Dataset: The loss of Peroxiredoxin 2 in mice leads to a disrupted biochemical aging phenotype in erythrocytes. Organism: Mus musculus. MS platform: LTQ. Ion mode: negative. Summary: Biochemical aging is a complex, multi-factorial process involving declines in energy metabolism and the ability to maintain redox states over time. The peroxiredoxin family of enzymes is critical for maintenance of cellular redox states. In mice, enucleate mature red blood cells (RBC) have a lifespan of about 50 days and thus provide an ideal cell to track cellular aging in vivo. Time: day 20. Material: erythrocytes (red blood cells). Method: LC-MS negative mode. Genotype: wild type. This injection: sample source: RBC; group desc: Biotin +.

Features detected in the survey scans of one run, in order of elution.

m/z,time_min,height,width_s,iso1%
429.2,4.20,1.5e3,5,-
528.6,4.20,1.5e3,11,-
623.6,4.20,1.4e3,2,-
580.1,4.20,1.4e3,4,-
291.2,4.20,1.3e3,14,-
274.2,4.20,1.3e3,7,-
370.9,4.21,2.4e3,5,-
327.2,4.21,2.2e3,3,-
489.7,4.21,1.6e3,2,-
522.9,4.21,1.5e3,6,-
388.7,4.21,1.5e3,6,-
461.3,4.21,1.4e3,5,-
625.5,4.21,1.4e3,3,-
502.2,4.22,3.1e3,10,-
420.2,4.22,1.8e3,3,-
446.0,4.22,1.8e3,3,-
387.7,4.22,1.7e3,3,-
252.5,4.22,1.5e3,3,-
374.6,4.22,2.0e3,7,-
503.2,4.22,1.9e3,5,-
378.8,4.22,1.9e3,3,-
514.6,4.22,1.7e3,2,-
504.3,4.22,1.4e3,5,-
416.2,4.22,1.4e3,4,-
197.1,4.23,6.4e3,3,-
414.7,4.23,2.1e3,3,-
286.4,4.23,2.0e3,10,-
498.8,4.23,2.0e3,9,-
655.2,4.23,1.8e3,4,-
354.6,4.23,1.8e3,8,-
342.3,4.23,1.7e3,4,-
456.4,4.23,1.6e3,3,-
473.5,4.23,1.6e3,7,-
559.0,4.23,1.4e3,5,-
379.6,4.23,1.4e3,4,-
430.5,4.23,1.4e3,4,-
302.7,4.23,1.4e3,4,-
518.3,4.23,1.3e3,5,-
258.5,4.24,2.1e3,4,-
436.8,4.24,2.0e3,2,-
568.2,4.24,1.8e3,9,-
443.3,4.24,1.7e3,4,41
390.7,4.24,1.6e3,5,-
362.6,4.25,1.9e3,3,-
470.3,4.25,1.8e3,3,-
419.6,4.25,1.6e3,4,-
458.7,4.25,1.6e3,11,-
459.7,4.25,1.5e3,4,-
715.7,4.25,1.3e3,4,-
328.7,4.25,3.1e3,4,-
348.8,4.25,1.8e3,5,-
330.0,4.25,1.8e3,4,-
308.8,4.25,1.7e3,5,-
412.8,4.25,1.5e3,14,-
357.6,4.25,1.5e3,9,-
341.2,4.25,1.5e3,10,-
315.9,4.25,1.4e3,4,-
490.8,4.25,1.4e3,5,-
335.4,4.25,1.3e3,7,-
202.2,4.26,2.6e3,8,-
396.1,4.26,2.0e3,3,-
642.0,4.26,1.9e3,2,-
565.3,4.26,1.4e3,6,-
384.3,4.27,1.9e3,2,-
349.9,4.27,1.7e3,4,-
424.6,4.27,1.7e3,7,46
538.2,4.27,1.4e3,4,-
396.5,4.28,1.9e3,14,-
450.3,4.28,1.7e3,3,-
336.2,4.28,1.5e3,3,-
445.0,4.28,1.5e3,3,-
391.9,4.28,1.4e3,5,-
228.3,4.29,5.6e3,19,-
363.1,4.29,2.1e3,3,-
246.2,4.29,2.1e3,11,-
612.7,4.29,1.9e3,6,-
451.8,4.29,1.5e3,5,-
301.1,4.29,3.2e3,5,-
387.1,4.29,2.1e3,2,-
670.2,4.29,1.5e3,7,-
485.7,4.29,1.3e3,3,-
373.5,4.30,2.2e3,5,-
495.2,4.30,1.8e3,3,-
530.4,4.30,1.7e3,3,-
387.8,4.30,1.6e3,2,-
400.2,4.30,1.5e3,7,-
670.5,4.30,1.4e3,5,-
326.5,4.31,2.1e3,6,-
439.5,4.31,1.7e3,7,-
403.0,4.31,1.6e3,4,-
476.1,4.31,1.6e3,7,-
703.8,4.31,1.6e3,4,-
499.6,4.31,1.5e3,5,-
324.7,4.31,1.5e3,9,-
411.7,4.31,1.4e3,3,-
719.1,4.31,1.4e3,5,-
437.1,4.31,1.4e3,5,-
127.1,4.32,6.4e3,4,-
216.2,4.32,1.7e3,4,-
518.5,4.32,1.6e3,6,-
488.3,4.32,1.6e3,5,-
451.1,4.32,1.5e3,4,-
491.4,4.32,1.5e3,3,-
461.7,4.32,1.4e3,5,-
423.9,4.32,1.3e3,4,-
195.1,4.32,7.3e3,3,-
416.2,4.32,5.9e3,2,43
418.4,4.32,4.2e3,22,-
479.8,4.32,1.5e3,6,-
687.4,4.32,1.5e3,4,-
441.6,4.32,1.4e3,8,-
643.3,4.32,1.4e3,4,-
352.4,4.32,1.3e3,5,-
356.9,4.33,4.6e3,7,-
414.2,4.33,2.3e3,6,-
392.8,4.33,2.2e3,4,-
314.5,4.33,2.0e3,5,-
478.6,4.33,2.0e3,11,-
462.4,4.33,1.9e3,14,-
347.2,4.33,1.9e3,5,-
509.6,4.33,1.6e3,2,-
454.6,4.33,1.6e3,8,-
480.7,4.33,1.4e3,2,-
408.7,4.33,1.4e3,3,-
340.9,4.33,1.3e3,6,-
345.1,4.34,2.7e3,2,-
482.0,4.34,2.2e3,7,-
429.9,4.34,1.9e3,4,-
238.1,4.34,1.9e3,4,-
398.4,4.34,1.5e3,3,-
594.9,4.34,1.5e3,5,-
355.1,4.34,1.4e3,4,-
286.7,4.35,2.7e3,13,-
586.7,4.35,2.5e3,2,-
392.6,4.35,1.7e3,17,-
436.1,4.35,1.6e3,2,-
397.0,4.35,1.6e3,3,-
566.4,4.35,1.5e3,4,-
395.6,4.35,1.5e3,3,-
477.9,4.35,1.5e3,4,-
445.9,4.35,1.3e3,5,-
261.2,4.35,8.1e3,2,-
620.4,4.35,1.8e3,3,-
543.1,4.35,1.5e3,7,-
642.5,4.35,1.5e3,2,-
351.3,4.35,1.4e3,5,-
614.0,4.35,1.3e3,3,-
274.4,4.36,2.6e3,5,-
250.2,4.36,2.3e3,5,-
289.0,4.36,1.9e3,2,-
534.2,4.37,4.5e3,2,37
316.6,4.37,3.9e3,5,-
248.1,4.37,3.7e3,2,-
268.3,4.37,2.2e3,5,-
367.5,4.37,2.1e3,6,-
438.1,4.37,1.7e3,7,-
358.1,4.37,1.6e3,5,-
496.7,4.37,1.4e3,5,-
399.3,4.38,2.2e3,6,-
446.8,4.38,1.8e3,5,-
678.2,4.38,1.7e3,5,-
580.3,4.38,1.6e3,4,-
430.3,4.38,2.4e3,2,-
315.4,4.38,2.0e3,3,-
376.2,4.38,1.6e3,8,-
532.4,4.38,1.6e3,5,-
276.1,4.38,1.5e3,6,-
600.7,4.38,1.4e3,6,-
446.4,4.38,1.4e3,3,-
259.1,4.39,2.9e3,4,-
300.5,4.39,2.2e3,4,-
371.0,4.39,2.1e3,11,-
325.2,4.39,2.1e3,10,-
474.1,4.39,1.7e3,3,-
480.5,4.39,1.6e3,3,-
468.6,4.39,1.4e3,7,-
377.9,4.39,1.4e3,2,-
250.8,4.40,8.8e3,31,-
328.2,4.40,3.7e3,7,-
429.2,4.40,2.1e3,3,-
476.5,4.40,2.1e3,11,-
501.7,4.40,2.1e3,5,-
356.1,4.40,1.9e3,4,-
370.2,4.40,1.8e3,4,-
288.8,4.40,1.7e3,4,-
425.9,4.40,1.7e3,3,-
576.5,4.40,1.6e3,6,-
469.5,4.40,1.6e3,5,-
624.4,4.40,1.5e3,4,-
578.9,4.40,1.4e3,5,-
457.4,4.40,1.4e3,5,-
374.7,4.41,4.7e3,3,-
416.4,4.41,2.7e3,4,-
586.1,4.41,1.7e3,8,-
714.5,4.41,1.4e3,4,-
394.3,4.41,1.6e3,5,-
387.7,4.41,1.5e3,10,-
337.8,4.41,1.3e3,4,-
435.5,4.42,1.8e3,3,-
575.5,4.42,1.6e3,9,-
403.5,4.42,1.6e3,3,-
341.4,4.42,1.4e3,3,-
673.3,4.42,1.4e3,6,-
683.7,4.42,1.3e3,8,-
144.4,4.43,7.2e3,3,-
440.5,4.43,4.3e3,22,-
363.1,4.43,2.3e3,5,-
396.5,4.43,2.0e3,4,-
489.8,4.43,1.7e3,3,-
366.4,4.43,1.7e3,23,-
484.9,4.43,1.5e3,5,-
414.4,4.43,1.5e3,5,-
423.1,4.43,1.5e3,3,-
651.1,4.43,1.4e3,2,-
206.2,4.44,4.8e3,3,-
233.1,4.44,2.7e3,8,-
611.3,4.44,2.7e3,4,-
392.5,4.44,1.8e3,5,-
451.1,4.44,1.4e3,2,-
328.8,4.44,3.6e3,3,-
524.5,4.44,2.8e3,5,-
372.1,4.44,2.3e3,8,-
482.7,4.44,2.2e3,4,-
343.1,4.44,2.2e3,11,-
274.0,4.44,1.3e3,10,-
257.2,4.45,8.6e3,2,-
435.0,4.45,2.0e3,5,-
378.8,4.45,2.0e3,7,-
670.7,4.45,1.6e3,2,-
564.4,4.45,1.6e3,10,-
591.3,4.45,1.5e3,3,-
395.6,4.45,1.4e3,8,-
556.6,4.45,1.4e3,4,-
472.8,4.45,1.3e3,5,-
122.4,4.46,1.1e4,5,-
262.2,4.46,6.3e3,2,-
268.5,4.46,2.6e3,7,-
432.9,4.46,1.7e3,3,-
315.3,4.46,1.6e3,3,-
467.5,4.46,1.5e3,4,-
584.3,4.46,1.5e3,5,-
533.3,4.46,1.4e3,4,-
239.1,4.47,1.1e4,3,21
272.9,4.47,4.0e3,5,-
348.3,4.47,2.9e3,6,-
361.8,4.47,1.7e3,3,-
396.8,4.47,1.5e3,2,-
348.7,4.47,1.5e3,6,-
417.6,4.47,3.3e3,2,-
264.4,4.47,3.0e3,5,-
310.4,4.47,2.1e3,3,-
415.4,4.47,2.0e3,4,-
471.7,4.47,1.9e3,3,-
353.4,4.47,1.6e3,6,-
480.0,4.47,1.5e3,5,-
296.3,4.47,1.5e3,4,-
427.5,4.47,1.4e3,5,-
514.7,4.47,1.3e3,4,-
272.4,4.48,2.3e3,4,-
540.2,4.48,2.1e3,4,-
506.8,4.48,2.1e3,5,-
411.5,4.48,1.7e3,7,-
325.4,4.48,1.6e3,13,-
418.6,4.49,3.9e3,5,-
326.3,4.49,1.8e3,5,-
490.7,4.49,1.5e3,6,-
356.8,4.50,7.5e3,9,-
359.0,4.50,3.2e3,2,36
454.7,4.50,2.1e3,2,-
386.8,4.50,2.0e3,5,-
501.0,4.50,2.0e3,5,-
263.2,4.50,1.6e3,7,-
342.4,4.50,1.4e3,3,-
314.8,4.50,3.2e3,5,-
478.2,4.50,2.3e3,3,-
688.5,4.50,2.2e3,7,-
381.0,4.50,2.2e3,3,-
340.9,4.50,2.2e3,5,-
461.6,4.50,1.9e3,3,-
593.4,4.50,1.8e3,3,-
550.0,4.50,1.7e3,4,-
528.1,4.50,1.7e3,14,-
609.6,4.50,1.7e3,5,-
322.3,4.50,1.6e3,8,-
499.8,4.50,1.5e3,3,-
676.4,4.50,1.4e3,5,-
584.8,4.50,1.4e3,3,-
400.9,4.51,4.5e3,9,-
433.3,4.51,3.2e3,1,-
350.6,4.51,2.3e3,5,-
422.7,4.51,2.0e3,3,-
434.3,4.51,1.9e3,6,-
670.0,4.51,1.9e3,4,-
416.4,4.51,1.8e3,4,-
444.6,4.51,1.6e3,4,-
378.2,4.51,1.6e3,8,-
585.4,4.51,1.5e3,5,-
530.6,4.51,1.4e3,4,-
293.2,4.52,5.5e3,2,-
440.3,4.52,4.2e3,4,-
417.2,4.52,2.5e3,3,-
398.8,4.52,2.2e3,8,-
442.2,4.52,1.7e3,10,-
443.5,4.52,1.6e3,4,-
410.7,4.52,1.6e3,5,-
686.5,4.52,1.6e3,2,-
329.7,4.53,2.7e3,3,-
430.2,4.53,2.3e3,2,-
460.7,4.53,2.3e3,9,-
429.2,4.53,2.0e3,4,-
252.1,4.53,2.0e3,11,-
659.4,4.53,1.8e3,4,-
487.6,4.53,1.4e3,5,-
526.4,4.53,1.4e3,2,-
457.2,4.53,1.3e4,2,26
268.2,4.53,2.6e3,4,-
226.2,4.53,2.4e3,16,-
308.7,4.53,2.2e3,3,-
451.8,4.53,1.9e3,6,-
264.2,4.53,1.7e3,7,-
459.6,4.53,1.5e3,5,-
390.5,4.53,1.3e3,3,-
691.7,4.53,1.3e3,5,-
250.2,4.54,2.9e3,5,-
326.7,4.54,2.8e3,2,-
298.3,4.54,2.6e3,18,-
371.6,4.54,2.0e3,6,-
345.6,4.54,1.9e3,9,-
220.4,4.54,1.8e3,4,-
455.7,4.54,1.7e3,7,-
469.9,4.54,1.7e3,7,-
435.9,4.54,1.7e3,8,-
419.5,4.54,1.6e3,7,-
372.6,4.55,3.8e3,24,-
417.8,4.55,2.9e3,3,-
577.9,4.55,2.5e3,6,-
345.0,4.55,1.9e3,8,-
448.6,4.55,1.5e3,4,-
499.5,4.55,1.3e3,2,-
311.2,4.56,9.9e3,3,-
228.3,4.56,6.5e3,10,-
396.0,4.56,2.0e3,2,-
442.6,4.56,1.9e3,4,-
523.9,4.56,1.9e3,3,-
514.5,4.56,1.7e3,3,-
385.8,4.56,1.6e3,8,-
534.0,4.56,1.5e3,4,-
628.6,4.56,1.4e3,7,-
409.6,4.56,1.4e3,4,-
516.7,4.56,1.4e3,4,-
251.7,4.56,1.3e3,5,-
174.3,4.56,1.1e4,3,-
272.3,4.56,2.3e3,15,-
367.7,4.56,2.0e3,6,-
381.5,4.56,1.8e3,3,-
453.1,4.56,1.7e3,3,-
413.4,4.57,2.2e3,7,-
302.3,4.57,2.1e3,17,-
463.2,4.57,2.0e3,4,-
670.4,4.57,2.0e3,4,-
662.6,4.57,1.6e3,5,-
644.0,4.57,1.5e3,5,-
623.3,4.57,1.3e3,5,-
704.9,4.58,3.3e3,3,44
546.2,4.58,2.2e3,5,-
471.4,4.58,1.8e3,10,-
414.1,4.58,1.8e3,6,-
575.4,4.58,1.6e3,13,-
407.8,4.58,1.5e3,10,-
775.3,4.58,1.5e3,5,-
512.6,4.58,1.4e3,5,-
564.6,4.58,1.4e3,4,-
492.5,4.58,1.4e3,4,-
379.5,4.58,1.3e3,3,-
538.3,4.58,1.3e3,5,-
239.1,4.59,5.3e3,5,-
440.6,4.59,4.6e3,9,-
303.0,4.59,2.5e3,4,-
476.6,4.59,2.1e3,5,-
370.4,4.59,2.0e3,3,-
485.8,4.59,2.0e3,4,-
673.0,4.59,1.8e3,3,-
373.5,4.59,1.8e3,4,-
542.3,4.59,1.4e3,7,-
344.6,4.59,2.5e3,6,-
264.6,4.59,2.5e3,4,-
476.1,4.59,2.5e3,8,-
348.1,4.59,2.2e3,4,-
674.2,4.59,2.2e3,3,37
399.2,4.59,1.9e3,4,-
631.7,4.59,1.8e3,2,-
518.7,4.59,1.7e3,9,-
479.4,4.59,1.6e3,3,-
454.6,4.59,1.5e3,4,-
406.6,4.59,1.5e3,6,-
513.8,4.59,1.4e3,7,-
287.0,4.60,2.8e3,13,-
336.5,4.60,2.2e3,4,-
685.4,4.60,1.9e3,3,-
378.6,4.60,1.7e3,5,-
